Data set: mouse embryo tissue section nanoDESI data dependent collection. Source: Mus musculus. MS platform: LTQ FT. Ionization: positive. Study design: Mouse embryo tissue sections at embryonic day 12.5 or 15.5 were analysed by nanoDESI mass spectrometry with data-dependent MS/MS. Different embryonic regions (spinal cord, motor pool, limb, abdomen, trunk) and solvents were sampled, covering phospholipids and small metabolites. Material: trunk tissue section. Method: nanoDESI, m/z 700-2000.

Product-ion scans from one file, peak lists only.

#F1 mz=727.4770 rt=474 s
271.308 9
287.243 11
331.292 9
375.265 17
463.241 40
479.382 18
507.374 13
541.343 18
581.389 11
601.469 35
602.519 11
641.387 100
642.450 27
655.463 12
667.421 76
668.488 18
669.398 11
694.551 13

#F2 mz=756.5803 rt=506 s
419.319 3
507.368 13
513.317 3
573.549 6
645.448 5
685.413 3
697.490 100
698.555 23
724.500 7
725.466 17
738.589 6
739.505 12

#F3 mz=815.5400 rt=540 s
331.320 6
375.315 9
419.369 9
463.378 25
479.313 8
523.407 7
551.440 44
552.418 7
559.546 11
567.384 13
571.373 12
595.510 12
639.366 11
689.513 19
729.498 100
730.533 48
743.453 8
783.649 9

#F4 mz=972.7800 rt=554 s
541.251 62
581.311 67
599.287 71
639.361 41
657.554 59
673.607 72
674.570 43
675.643 99
727.380 87
728.343 23
767.444 50
785.447 73
786.482 35
825.516 39
895.011 24
913.147 28
933.025 27
970.761 100

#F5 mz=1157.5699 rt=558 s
413.273 5
541.189 28
581.405 48
599.359 35
639.317 23
727.436 61
767.348 100
768.319 12
785.449 73
786.503 10
825.451 50
826.273 5
913.506 65
953.460 58
971.487 44
972.727 5
1011.609 36
1012.640 17

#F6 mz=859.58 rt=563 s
331.188 6
375.187 5
419.357 17
463.323 3
507.379 25
523.411 4
561.446 7
567.495 5
595.428 35
596.514 10
611.462 18
615.422 10
639.462 7
733.465 19
734.546 6
773.509 100
774.547 49
827.771 4

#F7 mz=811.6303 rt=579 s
393.391 100
413.368 15
441.411 9
557.545 34
571.455 5
599.398 32
753.455 17
779.638 20
781.594 12
793.411 9
794.428 68
795.373 17

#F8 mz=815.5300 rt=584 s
331.316 7
375.227 10
419.275 7
463.379 21
523.368 8
551.459 38
552.427 9
559.560 8
567.375 15
571.332 12
595.461 8
639.402 9
689.509 20
690.529 11
729.402 100
730.502 42
743.565 10
783.641 6

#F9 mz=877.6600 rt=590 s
799.746 64
800.638 30
817.694 100
818.727 5
845.647 90
846.713 36
859.538 31

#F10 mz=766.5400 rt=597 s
355.244 15
393.364 2
395.295 53
435.364 10
541.278 68
579.409 6
581.375 100
621.384 30
665.503 6
705.459 8
707.547 9
721.630 9
733.613 62
734.543 19
735.455 2
747.501 5
749.081 84
749.665 9

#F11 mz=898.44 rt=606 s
413.322 36
453.354 24
599.391 63
600.450 11
639.398 24
683.406 7
683.952 6
703.455 3
776.424 92
776.986 53
777.528 17
785.492 14
796.730 100
797.571 19
825.497 11
838.864 5
859.544 10
881.424 26

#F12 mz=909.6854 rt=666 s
625.543 100
626.553 38
763.634 22
764.629 16
805.720 43
806.618 26
832.643 35
833.306 16
849.958 16
850.542 21
851.063 19
853.682 16
865.154 22
870.114 30
870.919 33
877.552 24
878.899 19
891.647 17

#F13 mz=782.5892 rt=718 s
577.498 2
598.504 2
599.461 19
722.466 16
723.389 100
724.375 5

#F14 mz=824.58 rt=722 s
640.272 3
641.342 6
763.831 17
764.445 50
765.400 100
766.428 19

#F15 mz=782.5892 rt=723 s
599.546 14
600.518 6
722.647 2
723.411 100
724.430 21

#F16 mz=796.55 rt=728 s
612.418 2
613.340 5
671.553 2
735.368 2
736.332 46
737.345 100
738.408 18
751.417 4
752.711 2
753.563 3

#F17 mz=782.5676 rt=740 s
599.474 13
600.457 7
723.374 100
724.354 39
725.395 3

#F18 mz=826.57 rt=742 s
642.365 4
643.352 5
765.384 17
766.494 84
767.412 100

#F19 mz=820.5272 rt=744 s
637.263 11
638.252 2
760.322 25
761.349 100
762.362 40
775.385 2
776.386 6
777.358 2

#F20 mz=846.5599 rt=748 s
601.327 4
629.321 2
645.379 2
662.333 7
663.333 4
704.536 2
771.173 3
785.307 8
786.361 100
787.368 59
788.394 11
802.498 4

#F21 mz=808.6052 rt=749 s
603.606 2
624.592 4
625.505 26
747.521 4
748.506 20
749.411 100
750.415 6
764.290 3
765.445 2

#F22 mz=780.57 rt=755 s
597.568 18
720.512 30
721.472 100

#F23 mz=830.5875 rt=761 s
573.534 2
646.483 12
647.515 15
648.630 4
657.553 2
688.505 4
769.473 14
770.432 100
771.468 57
772.535 12
786.451 6
787.387 4
797.611 2
811.496 3

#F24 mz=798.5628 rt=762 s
613.308 5
737.355 100
738.373 36
739.409 11
753.483 4

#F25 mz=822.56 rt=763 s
638.116 5
639.321 6
659.500 3
673.953 3
675.101 3
747.624 3
761.213 7
762.380 100
763.425 70
764.599 15

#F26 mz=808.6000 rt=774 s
624.568 4
625.506 25
747.428 3
748.484 27
749.423 100
750.537 4
764.337 5
765.372 2

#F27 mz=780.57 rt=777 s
597.438 23
720.464 23
721.408 100
722.427 8
736.527 5

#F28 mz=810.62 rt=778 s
626.515 14
627.502 12
749.437 8
750.495 100
751.455 52

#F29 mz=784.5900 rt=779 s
599.576 2
600.492 13
601.502 5
723.486 8
724.441 100
725.430 33

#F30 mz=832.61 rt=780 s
648.578 5
649.507 23
771.463 3
772.484 29
773.430 100

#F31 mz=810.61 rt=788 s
626.507 14
627.532 18
749.462 7
750.461 100
751.436 71
752.397 4
766.417 2

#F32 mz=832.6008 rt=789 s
614.304 2
648.455 8
649.435 22
771.461 5
772.422 55
773.418 100
774.393 8
788.318 4
789.399 4

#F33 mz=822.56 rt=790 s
638.171 7
761.476 11
762.385 100
763.383 30
764.531 6

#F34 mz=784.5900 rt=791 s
599.392 3
600.439 12
601.463 4
723.434 9
724.419 100
725.417 31

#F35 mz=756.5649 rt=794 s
551.459 3
573.466 11
574.485 5
696.915 5
697.437 100
698.407 32

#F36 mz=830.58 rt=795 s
500.299 4
505.410 2
585.400 3
613.402 5
629.393 3
646.452 4
647.496 25
648.557 5
672.449 4
688.471 4
725.509 2
769.368 5
770.413 39
771.403 100
772.507 19
786.415 2
787.478 7

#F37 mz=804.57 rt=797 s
413.311 6
620.487 3
621.476 22
622.584 6
744.423 22
745.430 100
746.502 16
760.412 6
761.413 5

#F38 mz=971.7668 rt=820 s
599.446 20
639.287 16
673.456 100
674.502 17
675.561 37
727.414 19
785.553 11
809.502 8
825.494 22
853.093 11
895.628 44
896.135 8
897.094 14
927.660 23
933.684 21
934.424 25
953.661 15
954.353 13

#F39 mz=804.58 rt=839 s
413.363 6
621.563 17
744.498 36
745.423 100
746.448 15
771.633 6
785.503 4

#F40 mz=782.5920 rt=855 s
597.470 14
598.491 7
599.588 3
721.432 100
722.495 30
723.549 9

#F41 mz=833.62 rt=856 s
649.515 16
650.498 6
772.463 7
773.432 100
774.424 28
775.538 3
789.443 3

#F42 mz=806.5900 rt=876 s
413.295 18
414.310 4
453.366 8
599.358 12
621.446 6
622.575 13
623.605 10
639.409 5
683.411 27
683.989 11
684.527 4
703.395 22
704.148 14
745.467 10
746.403 100
747.516 47
773.652 12
787.512 6

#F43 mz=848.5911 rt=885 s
404.225 4
517.442 3
601.328 6
629.454 8
645.397 7
663.323 5
664.328 4
665.274 8
673.480 7
688.501 3
704.423 9
705.482 4
732.314 3
787.254 100
787.780 16
788.431 38
789.456 81
800.338 3

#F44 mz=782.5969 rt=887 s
597.464 15
598.576 3
599.474 3
721.393 100
722.479 11
723.407 9

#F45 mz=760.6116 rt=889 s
478.406 6
481.000 3
522.506 7
598.125 22
599.137 11
614.255 25
615.410 7
619.453 14
621.503 7
637.322 40
671.000 3
701.382 100
703.603 18
704.229 7
717.370 11
719.516 47
742.909 3
744.364 3

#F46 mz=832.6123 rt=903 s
413.410 4
441.407 8
442.454 10
649.584 12
772.545 3
773.441 100
774.525 30
800.640 5
801.629 16
815.637 4

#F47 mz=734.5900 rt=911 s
463.370 14
477.386 59
491.459 16
505.458 14
547.452 16
561.457 14
587.582 21
588.454 12
615.544 16
674.499 20
675.490 44
691.547 12
701.529 62
702.560 24
703.553 100
715.592 16
716.456 20
717.486 23

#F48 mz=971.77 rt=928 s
395.315 15
413.228 14
541.331 65
581.364 85
582.360 15
599.359 88
639.409 62
657.642 42
671.649 30
673.559 85
727.390 100
728.425 22
767.417 71
785.406 92
786.446 25
825.453 54
826.422 28
969.807 95

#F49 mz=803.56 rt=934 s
413.376 100
546.482 5
683.460 4
727.039 11
743.404 5
744.764 10
745.363 4
770.596 5
771.584 17
785.503 19

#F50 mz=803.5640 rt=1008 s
413.364 5
743.473 100
745.457 32
759.457 31
770.636 5

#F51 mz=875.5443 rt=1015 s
617.636 5
689.545 6
774.636 6
787.523 47
789.540 57
798.502 26
815.506 100
816.431 24
836.818 6
842.773 25
843.613 67
857.091 6
857.731 18

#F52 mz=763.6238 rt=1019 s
393.386 100
507.374 12
577.321 4
686.953 8
703.546 6
704.868 11
719.476 15
724.870 6
730.681 4
731.583 67
732.555 24
745.386 17
746.464 12

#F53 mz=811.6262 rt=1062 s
542.273 5
555.499 9
708.550 17
738.636 5
751.456 34
766.359 9
778.511 21
792.725 25
793.403 100

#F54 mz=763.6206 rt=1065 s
491.362 7
505.409 4
507.375 30
561.410 5
563.342 17
575.677 6
577.402 21
603.589 4
617.596 9
643.592 4
703.363 7
705.681 6
719.494 17
726.455 2
731.497 100
732.548 16
745.584 25
746.450 12

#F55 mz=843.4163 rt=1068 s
355.251 3
395.299 3
413.145 35
414.267 4
453.240 31
454.330 3
585.511 4
599.242 100
600.368 18
639.288 58
640.386 15
766.220 2
785.394 2
810.427 4
811.669 6

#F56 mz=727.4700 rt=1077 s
287.223 10
331.241 9
355.185 10
375.293 17
435.311 9
463.348 41
479.345 15
507.407 13
541.322 26
581.343 14
601.429 33
602.446 13
641.366 100
642.442 39
655.465 9
668.901 13
694.627 10
695.540 11

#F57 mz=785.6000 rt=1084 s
355.279 14
393.396 64
394.362 63
395.325 24
413.323 72
414.362 31
453.290 47
454.306 13
541.358 96
542.379 38
581.266 85
582.409 33
599.347 100
600.352 48
639.375 51
640.416 23
726.819 11
767.485 18

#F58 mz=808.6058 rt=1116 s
625.490 15
626.450 6
749.448 100
750.466 20
751.504 3

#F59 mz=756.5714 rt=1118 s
571.436 13
572.419 4
695.361 100
696.394 24

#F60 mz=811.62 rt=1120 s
393.410 7
557.501 3
599.356 3
627.567 13
628.580 6
751.428 100
752.526 36
778.551 3
779.481 6
793.250 28
794.443 9
